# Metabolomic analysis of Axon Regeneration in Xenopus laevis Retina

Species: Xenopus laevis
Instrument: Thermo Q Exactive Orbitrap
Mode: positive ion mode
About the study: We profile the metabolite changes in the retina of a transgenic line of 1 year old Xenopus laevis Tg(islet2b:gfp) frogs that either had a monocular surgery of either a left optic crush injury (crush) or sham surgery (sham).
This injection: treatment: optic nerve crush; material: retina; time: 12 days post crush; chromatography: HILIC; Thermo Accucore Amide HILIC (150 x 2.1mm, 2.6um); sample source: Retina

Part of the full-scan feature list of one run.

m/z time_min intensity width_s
79.030 3.45 1.8e5 136
554.323 3.45 1.3e5 6
734.569 3.48 1.2e6 16
746.604 3.48 5.2e5 16
706.537 3.48 4.8e5 15
718.573 3.48 2.5e5 17
788.616 3.48 1.6e5 15
343.295 3.48 1.2e5 54
177.138 3.48 1.0e5 19
146.117 3.50 4.9e5 5
300.201 3.50 4.6e5 7
139.123 3.50 4.5e5 69
200.166 3.50 4.4e5 8
195.149 3.50 4.4e5 39
180.059 3.50 4.4e5 5
378.197 3.50 4.3e5 37
388.253 3.50 4.0e5 8
202.180 3.50 3.8e5 17
155.118 3.50 3.3e5 87
316.320 3.50 2.7e5 65
278.066 3.50 2.7e5 4
119.085 3.50 2.5e5 12
272.277 3.50 1.8e5 14
214.181 3.50 1.8e5 7
220.090 3.50 1.2e5 5
153.138 3.50 1.1e5 58
522.318 3.50 1.1e5 9
133.076 3.52 4.5e5 9
578.904 3.52 3.9e5 6
199.001 3.52 2.9e5 5
554.904 3.52 2.7e5 6
460.268 3.52 2.3e5 8
432.237 3.52 1.7e5 10
393.285 3.52 1.1e5 6
142.122 3.52 1.1e5 44
84.058 3.54 7.4e5 9
464.312 3.55 1.3e5 16
149.082 3.57 1.6e5 111
82.042 3.57 1.6e5 81
94.053 3.59 1.3e5 93
124.112 3.61 1.5e5 50
472.341 3.61 1.2e5 15
67.030 3.62 1.4e5 118
151.096 3.62 1.3e5 47
989.654 3.64 1.4e5 8
880.510 3.66 1.2e6 28
528.307 3.66 8.7e5 21
219.149 3.66 7.4e5 15
426.356 3.66 3.2e5 13
127.123 3.66 2.3e5 27
548.273 3.66 1.6e5 23
480.307 3.67 5.8e5 25
126.128 3.67 2.2e5 21
478.291 3.67 1.9e5 26
908.541 3.67 1.7e5 31
504.307 3.67 1.6e5 18
83.086 3.67 1.2e5 38
568.368 3.69 1.2e5 6
82.049 3.71 6.8e5 9
184.073 3.71 6.2e5 12
568.313 3.73 3.2e5 5
454.291 3.73 2.5e5 21
98.043 3.73 1.4e5 137
108.068 3.73 1.2e5 97
556.338 3.74 1.0e5 26
83.068 3.76 1.7e5 5
568.360 3.78 4.1e5 16
550.330 3.78 1.1e5 10
102.092 3.80 1.0e6 12
546.354 3.80 8.9e5 21
84.058 3.80 8.2e5 14
703.573 3.80 3.0e5 17
77.071 3.80 1.3e5 143
184.073 3.81 9.9e5 6
482.323 3.81 2.6e5 22
184.070 3.81 1.8e5 10
548.370 3.81 1.8e5 20
452.276 3.81 1.6e5 15
566.322 3.81 1.2e5 27
493.310 3.81 1.1e5 19
498.345 3.83 6.9e5 20
571.357 3.83 6.5e5 22
524.370 3.83 6.4e5 19
518.323 3.83 5.8e5 19
508.338 3.83 5.1e5 20
590.320 3.83 1.8e5 23
142.083 3.83 1.5e5 19
516.307 3.85 2.2e5 18
144.138 3.85 1.5e5 63
184.073 3.90 7.7e5 14
468.307 3.90 5.6e5 19
492.307 3.90 4.1e5 19
422.193 3.90 2.6e5 30
362.253 3.90 1.9e5 17
543.290 3.90 1.3e5 25
584.333 3.90 1.1e5 20
101.071 3.92 3.8e5 142
158.154 3.95 9.8e5 9
382.161 3.97 2.1e5 38
84.081 3.97 2.0e5 147
103.125 3.99 1.5e5 24
143.118 4.01 2.9e5 41
197.114 4.01 2.8e5 20
167.118 4.01 1.4e5 32
469.311 4.01 1.3e5 19
251.161 4.01 1.0e5 17
146.117 4.02 7.9e5 5
88.112 4.02 3.2e5 39
103.095 4.02 2.1e5 22
282.315 4.02 1.9e5 4
193.083 4.02 1.7e5 12
315.263 4.02 1.4e5 16
462.224 4.04 2.7e5 31
269.087 4.06 7.3e5 24
502.255 4.06 2.9e5 30
83.056 4.06 1.9e5 6
412.208 4.06 1.8e5 24
345.310 4.06 1.2e5 18
83.068 4.08 1.5e5 18
82.049 4.09 6.1e5 39
84.058 4.13 7.0e5 9
159.112 4.13 1.8e5 17
158.117 4.13 1.6e5 44
572.297 4.13 1.5e5 17
342.130 4.13 1.2e5 22
317.279 4.15 1.9e5 17
97.076 4.16 9.1e5 18
99.092 4.16 1.5e5 42
246.206 4.18 1.2e6 19
119.126 4.18 1.0e6 29
295.128 4.18 4.7e5 18
182.128 4.18 4.3e5 24
170.128 4.18 3.2e5 23
160.133 4.18 2.2e5 27
184.144 4.18 1.2e5 18
109.076 4.18 1.2e5 37
615.339 4.18 1.2e5 25
178.143 4.18 1.2e5 13
206.175 4.18 1.1e5 12
222.169 4.20 6.0e5 149
141.102 4.20 5.2e5 37
246.169 4.20 2.6e5 5
127.086 4.20 1.4e5 46
138.122 4.22 2.9e5 120
87.056 4.22 1.6e5 38
97.076 4.25 8.6e5 32
626.391 4.25 4.5e5 15
115.087 4.25 3.0e5 27
210.109 4.25 1.6e5 13
554.392 4.25 1.2e5 16
552.376 4.25 1.0e5 16
85.076 4.27 2.2e5 38
427.245 4.29 1.7e5 5
83.068 4.29 1.6e5 9
84.058 4.30 6.0e5 17
83.069 4.30 1.3e5 23
117.114 4.34 6.6e5 13
168.113 4.34 6.5e5 34
296.209 4.34 3.9e5 14
322.240 4.34 2.8e5 14
212.152 4.34 1.5e5 16
298.206 4.34 1.3e5 13
155.087 4.36 9.4e5 13
100.087 4.36 8.2e5 29
352.181 4.36 3.3e5 38
580.407 4.36 1.5e5 15
254.159 4.37 6.8e5 24
246.169 4.37 3.3e5 7
335.130 4.37 1.0e5 13
154.093 4.39 1.2e5 12
123.092 4.39 1.1e5 29
114.091 4.41 1.2e5 104
96.056 4.43 3.2e5 129
176.091 4.44 1.1e5 27
129.102 4.46 9.9e5 38
165.051 4.46 8.6e5 13
278.066 4.46 8.3e5 4
243.182 4.46 2.7e5 5
139.086 4.46 2.0e5 17
184.045 4.46 2.0e5 14
296.209 4.46 1.7e5 7
210.128 4.46 1.7e5 18
210.129 4.46 1.7e5 16
224.175 4.46 1.5e5 30
170.123 4.46 1.3e5 23
384.771 4.46 1.3e5 15
221.169 4.46 1.2e5 6
83.068 4.46 1.2e5 9
183.061 4.46 1.0e5 10
135.091 4.48 1.2e6 17
225.071 4.48 1.2e6 14
206.077 4.48 6.0e5 12
131.081 4.48 4.8e5 20
521.334 4.48 4.5e5 14
168.126 4.48 4.3e5 19
485.357 4.48 3.3e5 15
157.097 4.48 3.1e5 21
83.057 4.48 2.4e5 10
130.122 4.48 1.8e5 29
441.331 4.48 1.6e5 10
169.133 4.48 1.5e5 34
171.112 4.48 1.3e5 21
236.129 4.48 1.2e5 16
284.206 4.48 1.0e5 37
208.117 4.50 4.3e5 39
160.096 4.50 2.2e5 26
134.081 4.50 1.7e5 34
112.076 4.50 1.3e5 59
84.058 4.51 5.8e5 8
210.169 4.51 1.6e5 46
212.985 4.51 1.4e5 13
167.048 4.51 1.1e5 15
196.004 4.53 1.1e6 22
241.049 4.53 8.4e5 23
205.097 4.53 6.6e5 14
237.030 4.53 2.9e5 21
256.024 4.53 1.3e5 20
134.117 4.55 4.6e5 26
181.028 4.55 3.5e5 22
222.054 4.55 2.8e5 24
168.123 4.55 2.1e5 68
178.107 4.55 2.1e5 31
196.144 4.55 2.1e5 22
200.023 4.55 1.9e5 22
132.081 4.55 1.7e5 75
226.072 4.55 1.2e5 15
164.091 4.55 1.2e5 53
82.066 4.56 3.3e5 30
143.081 4.56 1.8e5 81
260.043 4.56 1.3e5 22
199.001 4.60 2.4e5 35
183.162 4.60 1.0e5 35
124.097 4.63 1.9e5 120
90.092 4.65 8.3e5 42
79.990 4.65 6.5e5 19
323.224 4.67 6.8e5 7
284.098 4.67 1.9e5 13
207.112 4.67 1.1e5 15
302.195 4.69 2.0e5 15
116.107 4.72 5.0e5 67
120.081 4.72 1.7e5 21
82.049 4.74 4.8e5 6
122.096 4.74 3.8e5 106
197.000 4.74 3.0e5 6
83.053 4.74 1.2e5 4
108.081 4.74 1.1e5 51
238.027 4.74 1.0e5 10
105.104 4.76 7.2e5 6
84.058 4.77 4.8e5 12
83.056 4.77 1.6e5 4
148.114 4.77 1.1e5 10
83.062 4.79 3.5e5 4
83.068 4.83 1.1e5 9
102.092 4.88 1.3e6 4
206.102 4.88 1.3e5 14
134.081 4.88 1.2e5 12
120.102 4.90 3.0e5 18
166.086 4.91 1.1e6 4
105.104 4.91 7.6e5 9
278.066 4.91 4.4e5 5
240.180 4.91 3.5e5 9
173.128 4.91 3.4e5 4
296.242 4.91 1.9e5 5
164.128 4.91 1.3e5 10
302.195 4.91 1.2e5 10
278.232 4.91 1.1e5 53
212.149 4.93 5.0e5 19
102.092 4.95 8.8e5 15
104.118 4.97 1.6e5 5
104.079 4.97 1.3e5 8
144.982 4.98 1.2e6 25
137.118 4.98 9.4e5 5
91.114 4.98 4.3e5 13
232.115 4.98 3.4e5 8
114.128 4.98 3.2e5 71
301.284 4.98 2.8e5 5
182.190 4.98 2.7e5 5
130.097 4.98 1.4e5 10
203.995 4.98 1.4e5 5
152.056 4.98 1.1e5 4
192.123 4.98 1.1e5 39
323.224 5.00 1.3e6 5
179.148 5.00 1.3e6 6
196.206 5.00 2.5e5 10
217.104 5.00 2.2e5 5
168.113 5.00 2.2e5 9
329.315 5.00 2.1e5 5
146.117 5.00 1.7e5 4
570.345 5.00 1.2e5 4
263.088 5.00 1.0e5 5
203.223 5.04 4.5e5 6
83.062 5.04 1.7e5 9
83.063 5.04 1.4e5 6
232.115 5.07 1.0e6 5
100.112 5.07 8.3e5 5
88.076 5.07 4.4e5 4
121.016 5.07 4.0e5 7
265.111 5.07 2.6e5 9
590.320 5.07 1.2e5 19
233.078 5.07 1.1e5 15
104.118 5.07 1.1e5 5
106.951 5.16 1.4e5 14
118.123 5.23 6.7e5 10
87.092 5.23 4.2e5 7
84.058 5.23 1.0e5 4
166.107 5.25 9.8e5 12
90.977 5.25 5.8e5 6
273.167 5.25 3.6e5 10
182.086 5.25 3.0e5 15
217.104 5.25 3.0e5 8
215.125 5.25 2.5e5 14
242.925 5.25 2.4e5 8
255.156 5.25 2.3e5 9
174.938 5.25 1.5e5 13
121.974 5.25 1.5e5 14
216.922 5.25 1.3e5 12
313.198 5.25 1.3e5 7
173.078 5.25 1.1e5 8
113.107 5.28 8.2e5 4
143.048 5.30 1.4e5 12
132.003 5.32 8.6e5 9
226.951 5.32 6.8e5 18
158.964 5.32 6.0e5 10
106.046 5.32 4.0e5 18
172.980 5.32 3.7e5 14
240.967 5.32 3.0e5 17
146.019 5.32 2.0e5 15
118.086 5.32 1.7e5 13
135.003 5.32 1.3e5 7
169.986 5.32 1.2e5 13
308.954 5.32 1.2e5 18
122.081 5.32 1.1e5 14
113.107 5.37 4.5e5 6
90.977 5.38 3.6e5 5
95.061 5.38 2.4e5 5
79.990 5.40 8.8e5 7
199.990 5.40 1.2e5 18
90.977 5.47 1.7e5 4
210.133 5.47 1.5e5 4
86.097 5.98 1.5e5 5
79.990 5.98 1.2e5 5
104.107 6.00 8.3e5 4
105.043 6.05 6.4e5 4
105.043 6.15 6.2e5 6
105.043 6.17 7.7e5 7
74.097 6.17 3.4e5 5
105.111 6.17 1.3e5 4
104.107 6.20 5.6e5 4
86.097 6.24 1.4e5 4
102.092 6.24 1.2e5 4
113.107 6.24 1.1e5 7
104.107 6.27 8.0e5 7
105.043 6.36 7.0e5 6
284.330 6.36 4.2e5 4
86.097 6.36 1.1e5 4
104.107 6.55 6.3e5 4
105.043 6.55 1.9e5 5
113.107 6.62 1.4e5 4
102.092 6.62 1.3e5 4
104.107 6.66 5.6e5 7
105.042 6.75 7.8e5 8
86.097 6.75 1.3e5 6
102.092 6.75 1.2e5 3
284.330 6.80 4.7e5 4
104.107 6.83 9.1e5 6
105.042 6.83 3.3e5 5
74.097 6.89 2.9e5 3
105.043 6.94 1.0e6 5
284.331 6.94 3.3e5 5
83.061 6.94 1.2e5 4
113.107 6.96 2.0e5 5
102.092 6.96 2.0e5 5
105.111 6.96 1.6e5 5
284.330 7.09 2.6e5 6
113.107 7.09 1.3e5 6
102.092 7.09 1.2e5 6
86.097 7.13 1.0e5 6
105.043 7.18 1.1e5 5
104.107 7.25 6.8e5 5
284.330 7.27 2.9e5 5
113.107 7.27 1.5e5 6
104.107 7.34 1.1e6 4
102.092 7.34 1.3e5 3
113.107 7.34 1.1e5 4
104.107 7.39 3.1e5 4
105.043 7.46 1.1e6 4
284.330 7.46 4.6e5 4
86.097 7.46 2.5e5 4
105.111 7.46 1.9e5 4
79.990 7.46 1.2e5 3
83.061 7.46 1.2e5 3
273.167 7.46 1.1e5 4
104.107 7.50 1.0e6 6
104.107 7.53 5.9e5 4
105.043 7.53 2.1e5 4
113.107 7.71 1.8e5 3
102.092 7.72 1.7e5 5
104.107 7.76 7.6e5 4
284.330 7.76 4.8e5 6
273.167 7.76 1.3e5 6
